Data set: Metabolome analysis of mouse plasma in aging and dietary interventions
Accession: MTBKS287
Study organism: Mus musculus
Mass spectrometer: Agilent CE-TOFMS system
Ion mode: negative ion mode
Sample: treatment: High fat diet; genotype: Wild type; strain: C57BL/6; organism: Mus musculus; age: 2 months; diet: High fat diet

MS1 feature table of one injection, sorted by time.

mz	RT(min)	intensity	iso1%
60.573	4.96	3.9e3	-
682.021	4.96	2.0e3	-
119.936	4.97	7.6e3	-
60.184	4.98	6.9e3	-
92.190	5.00	3.8e3	-
60.374	5.02	4.9e3	-
58.598	5.02	3.7e3	-
58.534	5.02	2.8e3	-
60.319	5.03	5.4e3	-
92.291	5.04	2.8e3	-
61.449	5.04	1.9e3	-
61.513	5.04	1.7e3	-
61.472	5.05	1.8e3	-
61.732	5.05	1.6e3	-
92.537	5.05	1.5e3	-
121.868	5.05	1.5e3	-
61.838	5.05	1.4e3	-
61.957	5.05	1.3e3	-
106.021	5.06	2.0e3	-
60.166	5.07	7.2e3	-
120.421	5.07	4.6e3	-
61.262	5.08	2.2e3	-
194.988	5.08	1.7e3	-
121.958	5.08	1.4e3	-
118.179	5.09	2.2e3	-
61.828	5.09	1.5e3	-
121.291	5.10	2.3e3	-
134.047	5.10	2.1e3	-
61.317	5.12	2.1e3	-
124.031	5.13	2.4e3	-
123.993	5.13	2.3e3	-
118.926	5.13	1.9e3	-
61.934	5.13	1.4e3	-
120.869	5.17	2.8e3	-
61.294	5.17	2.3e3	-
121.586	5.17	1.9e3	-
121.547	5.17	1.8e3	-
118.831	5.17	1.7e3	-
294.981	5.17	1.3e3	-
94.016	5.18	3.6e3	-
